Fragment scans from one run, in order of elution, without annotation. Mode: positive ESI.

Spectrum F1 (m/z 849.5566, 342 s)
major at m/z 445.1198 / 429.0883 / 371.1018 / 355.0700 / 341.0188 / 281.0518.
moderate at m/z 791.4614 / 667.4704 / 503.1062 / 297.0814 / 266.9989 / 223.0633 / 221.0841 / 73.0471.

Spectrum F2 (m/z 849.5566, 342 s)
major at m/z 445.1206 / 429.0895 / 371.1017 / 355.0695 / 281.0514.
moderate at m/z 815.2120 / 577.1259 / 519.1378 / 503.1081 / 297.0831 / 223.0646 / 221.0840 / 149.0446 / 73.0467.
minor at m/z 341.0199 / 86.0951.

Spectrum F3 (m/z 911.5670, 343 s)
major at m/z 853.5520 / 651.5334 / 223.0622.
moderate at m/z 652.5364 / 558.0891 / 430.0825 / 368.3254 / 367.3250 / 298.9946 / 214.1446 / 184.0721 / 75.0535.
minor at m/z 365.3030 / 267.2031.

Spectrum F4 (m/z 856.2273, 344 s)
major at m/z 187.0812 / 186.0780 / 185.0757 / 184.0734.
moderate at m/z 715.4303 / 673.4566 / 671.4989 / 661.4268 / 591.3915 / 552.3555 / 550.3503 / 450.1240 / 431.0826 / 397.1748 / 358.0598 / 355.0653 / 283.2613 / 262.0495.

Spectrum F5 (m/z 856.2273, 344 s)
major at m/z 184.0735 / 89.0603.
moderate at m/z 850.5328 / 677.4254 / 660.4278 / 591.4360 / 508.1028 / 506.1049 / 478.3318 / 435.0967 / 375.0872 / 355.0711 / 226.0825 / 186.0776 / 185.0779.
minor at m/z 448.1177 / 433.0823.

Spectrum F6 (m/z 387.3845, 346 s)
major at m/z 296.3320 / 91.0541.
moderate at m/z 89.0579.

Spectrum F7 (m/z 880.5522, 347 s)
major at m/z 184.0719 / 86.0957.
moderate at m/z 805.5467 / 793.4744 / 622.3488 / 603.5287 / 509.1996 / 185.0760.
minor at m/z 796.4847 / 617.4068.

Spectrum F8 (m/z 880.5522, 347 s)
major at m/z 184.0732.
moderate at m/z 793.4739 / 653.5355 / 617.4053 / 294.2353 / 185.0745.
minor at m/z 694.4329.

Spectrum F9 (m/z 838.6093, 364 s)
major at m/z 780.5590 / 697.5179 / 654.5469 / 653.5479 / 184.0709.
moderate at m/z 805.5529 / 698.5290 / 652.5358 / 387.2935 / 285.2586 / 142.0730 / 86.0963.
minor at m/z 106.0482.

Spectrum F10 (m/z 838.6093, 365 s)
major at m/z 780.5551 / 697.5163 / 653.5480 / 651.5319 / 289.0853 / 184.0748.
moderate at m/z 781.5601 / 654.5512 / 654.3560 / 399.2696.

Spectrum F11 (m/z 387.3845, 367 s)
major at m/z 296.3309 / 91.0536.
moderate at m/z 83.0849 / 71.0847.

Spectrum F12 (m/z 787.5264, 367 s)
major at m/z 787.5165 / 647.5015.
moderate at m/z 159.1123 / 120.9654.
minor at m/z 433.3560 / 143.0813.

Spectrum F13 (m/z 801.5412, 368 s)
major at m/z 743.4622 / 619.4690.
moderate at m/z 661.4543 / 603.5970 / 313.2762 / 184.0736 / 95.0838 / 86.0948.
minor at m/z 632.5693.

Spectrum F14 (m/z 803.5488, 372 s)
major at m/z 184.0715.
moderate at m/z 745.4778 / 599.5018 / 355.0660.

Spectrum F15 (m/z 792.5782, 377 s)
major at m/z 651.5266 / 184.0725.
moderate at m/z 651.4066 / 650.5135 / 649.5202 / 185.0764 / 149.1289 / 124.9984.
minor at m/z 780.5458 / 652.5257.

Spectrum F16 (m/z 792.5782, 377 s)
major at m/z 792.5842 / 651.5240 / 184.0712.
moderate at m/z 609.4775 / 67.0539.
minor at m/z 653.1940 / 650.5197 / 327.0374 / 321.2763 / 242.1927.

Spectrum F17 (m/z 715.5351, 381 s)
major at m/z 575.5040.
moderate at m/z 575.1752 / 306.2806 / 184.0705 / 69.0701.

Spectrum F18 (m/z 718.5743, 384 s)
major at m/z 718.5784 / 577.5118 / 184.0739.
moderate at m/z 449.2703.
minor at m/z 74.9104.

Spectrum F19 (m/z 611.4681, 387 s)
major at m/z 357.0713 / 356.0694 / 355.0699 / 267.9996 / 222.0852 / 221.0839 / 73.0463.
moderate at m/z 416.0367 / 415.0373 / 402.9799 / 401.9832 / 327.9688 / 283.0563 / 282.0493 / 281.0499 / 266.9984 / 223.0783 / 209.0280 / 147.0646.
minor at m/z 578.1215 / 341.0136.

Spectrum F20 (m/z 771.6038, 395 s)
major at m/z 184.0724.
moderate at m/z 723.5010 / 689.5074 / 630.5483 / 628.5453 / 600.4995 / 599.4936 / 196.0702 / 186.0780 / 185.0763 / 165.0860 / 146.9792.
minor at m/z 712.4896.

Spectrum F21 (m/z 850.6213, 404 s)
major at m/z 850.6285 / 791.4963 / 538.3871 / 184.0728 / 162.9540 / 86.0957.
moderate at m/z 768.5788 / 628.5331 / 373.0900 / 107.0868.

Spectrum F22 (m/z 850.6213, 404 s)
major at m/z 850.6305 / 184.0713.
moderate at m/z 791.5361 / 789.6245.

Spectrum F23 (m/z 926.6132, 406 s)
major at m/z 926.6050 / 595.1575.
moderate at m/z 891.7134 / 867.5049 / 785.5997 / 375.0950 / 372.1043 / 358.0662 / 343.0078.
minor at m/z 358.0919.

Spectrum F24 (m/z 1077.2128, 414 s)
major at m/z 1077.2051 / 251.1661.
moderate at m/z 1024.7428 / 467.1931.
minor at m/z 1060.5862.

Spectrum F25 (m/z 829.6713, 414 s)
major at m/z 184.0727.
moderate at m/z 667.6459 / 649.6362 / 185.0775 / 86.0949.
minor at m/z 688.5912 / 666.6232 / 264.2686 / 186.0759.

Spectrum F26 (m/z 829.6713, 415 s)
major at m/z 829.6642 / 667.6373 / 650.6306 / 199.1404 / 184.0730.
moderate at m/z 772.6260 / 771.6147 / 646.4845 / 631.6165 / 517.4266 / 311.2497 / 185.0761 / 117.0878.

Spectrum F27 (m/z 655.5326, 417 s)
major at m/z 655.5271.
moderate at m/z 638.5977 / 637.5175 / 599.4429 / 517.3668.
minor at m/z 637.5541.

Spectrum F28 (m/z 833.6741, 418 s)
major at m/z 671.6329 / 184.0730.
moderate at m/z 816.7752 / 774.5739 / 670.6332 / 653.6352 / 649.5012 / 577.5111 / 545.4583 / 516.4114 / 355.0672 / 317.2484 / 185.0770 / 133.0869 / 127.1493 / 84.0901.
minor at m/z 86.0958.

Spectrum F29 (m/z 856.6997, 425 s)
major at m/z 839.7856 / 839.6636 / 821.6655 / 804.6531 / 797.5034 / 611.4683 / 599.5001 / 583.4385 / 576.5026 / 559.4444 / 548.4653 / 543.4356 / 309.2209 / 278.2191 / 265.2516 / 184.0764 / 183.1189.
moderate at m/z 591.4432 / 585.4490 / 583.6794 / 547.4807.

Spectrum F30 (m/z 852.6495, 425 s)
major at m/z 793.5709 / 353.2632 / 184.0713.
moderate at m/z 672.6340 / 647.6517 / 589.4807 / 523.4591 / 295.2243 / 185.0755 / 162.9550.
minor at m/z 794.5681.

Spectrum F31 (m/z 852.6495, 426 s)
major at m/z 852.6381.
moderate at m/z 835.7064 / 835.6412 / 608.4858 / 590.4835 / 185.0732 / 184.0746 / 86.0976.
minor at m/z 793.5694 / 561.4432.

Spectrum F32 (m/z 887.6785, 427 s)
major at m/z 887.6736 / 724.6722 / 71.0846.
moderate at m/z 600.5101 / 599.4976 / 573.4867 / 573.4534 / 506.4356 / 363.2469 / 319.2209 / 268.2050 / 261.2176 / 184.0733.
minor at m/z 803.6536 / 635.4573.

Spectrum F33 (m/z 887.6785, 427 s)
major at m/z 887.6766.
moderate at m/z 870.7025 / 681.6572 / 659.4680 / 607.4310 / 589.4835 / 429.0929 / 299.1994 / 60.0593.

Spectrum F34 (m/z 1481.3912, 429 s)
major at m/z 629.5572 / 627.5340 / 602.5240 / 503.1073 / 429.0881 / 355.0697 / 341.0067 / 281.0511.
moderate at m/z 651.1415 / 630.5558 / 626.5159.
minor at m/z 601.5105.

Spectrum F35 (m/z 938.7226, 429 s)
major at m/z 611.4600 / 609.4637 / 601.5073 / 599.5031 / 575.4857 / 315.1689 / 149.0975 / 131.0839 / 95.0837.
moderate at m/z 922.7279 / 921.7403 / 357.2448.

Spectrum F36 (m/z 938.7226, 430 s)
major at m/z 903.7371 / 637.4830 / 623.4996 / 599.4693 / 279.2294 / 101.0885.
moderate at m/z 642.5143.

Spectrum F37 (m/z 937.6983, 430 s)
major at m/z 937.6902 / 239.1777.
moderate at m/z 852.6789 / 622.4885 / 600.5073 / 592.5126 / 320.2418 / 238.0776 / 221.1292.
minor at m/z 650.5273 / 593.5259 / 144.0937.

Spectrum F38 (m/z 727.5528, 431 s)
major at m/z 646.5491 / 645.5425.
moderate at m/z 709.7473 / 548.9958 / 416.0327 / 383.3532 / 197.0786 / 104.9897 / 81.0677 / 80.9481.

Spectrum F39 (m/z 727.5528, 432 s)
major at m/z 645.5442.
moderate at m/z 727.5483 / 710.5637 / 646.5399 / 431.0824 / 413.2604 / 231.0964 / 104.9941.

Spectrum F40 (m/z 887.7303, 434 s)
major at m/z 887.7378 / 853.7251 / 596.4680 / 589.4904 / 573.4908 / 572.4808 / 569.4518 / 279.2217 / 69.0693.
moderate at m/z 871.7240 / 870.6882 / 852.7270 / 616.5040 / 614.4797 / 613.4641 / 594.4490 / 506.3876 / 336.2600.
minor at m/z 592.4948.

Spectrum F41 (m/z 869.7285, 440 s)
major at m/z 781.4349 / 673.5733 / 659.6387 / 614.4846 / 589.4777 / 576.5302 / 277.2211 / 179.1485 / 100.1101.

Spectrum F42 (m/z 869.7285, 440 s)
major at m/z 869.7159 / 809.6046 / 613.4906 / 589.4789 / 265.1397.
moderate at m/z 604.5411 / 576.5761 / 416.0354.

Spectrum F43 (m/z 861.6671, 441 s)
major at m/z 861.6588.
moderate at m/z 845.7097 / 845.6713 / 595.4666 / 589.4808 / 575.5090 / 565.4712 / 562.4626 / 550.4949 / 517.4226 / 297.2778.
minor at m/z 844.7065 / 844.6488 / 681.5031 / 569.4531 / 567.4368.

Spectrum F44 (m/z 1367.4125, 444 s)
major at m/z 445.1213 / 429.0846 / 372.0992 / 371.1005 / 356.0677 / 355.0694 / 281.0491 / 221.0830.
moderate at m/z 683.0046 / 550.0547 / 520.1383 / 519.1359 / 504.1060 / 503.5609 / 447.1230 / 446.1243 / 430.0860 / 357.0518 / 297.0762 / 266.9997 / 223.0611 / 149.0490 / 143.0331.
minor at m/z 282.0536.

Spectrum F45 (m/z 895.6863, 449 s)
major at m/z 895.6756 / 598.4753 / 93.0684 / 69.0698.
moderate at m/z 837.6525 / 567.4399 / 319.2239 / 292.2360 / 177.1649.

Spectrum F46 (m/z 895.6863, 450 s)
major at m/z 878.6860 / 645.4880 / 617.4515 / 599.4860 / 593.4493 / 67.0527.
moderate at m/z 577.4930 / 293.2045.

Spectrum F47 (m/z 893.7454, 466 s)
major at m/z 877.7302 / 623.5076 / 621.4844 / 593.5097 / 575.5001 / 549.4900 / 475.4540 / 437.3398 / 430.0804 / 337.2714 / 311.2352 / 267.2091 / 249.1474 / 189.1643 / 189.1287 / 187.1474 / 182.1096 / 81.0678.
moderate at m/z 877.5051 / 620.5344 / 619.5316 / 597.4870 / 576.2422 / 131.0874.

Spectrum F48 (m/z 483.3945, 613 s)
major at m/z 327.2011 / 133.0871 / 89.0588.
moderate at m/z 283.1781 / 265.1607 / 253.1406 / 229.1671 / 227.0818 / 180.0745.

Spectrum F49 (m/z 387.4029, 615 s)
major at m/z 296.3297 / 91.0546.
moderate at m/z 230.1988 / 105.0675.

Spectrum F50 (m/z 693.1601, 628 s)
major at m/z 577.5165 / 81.0329.

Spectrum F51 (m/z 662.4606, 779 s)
major at m/z 607.3911 / 551.3260 / 465.3448 / 399.3248 / 229.1405 / 175.1311.

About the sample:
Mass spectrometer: 6560 Q-TOF LC/MS
Study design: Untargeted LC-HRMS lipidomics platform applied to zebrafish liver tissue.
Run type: pooled QC
Study: Lipidomics of zebrafish liver tissues
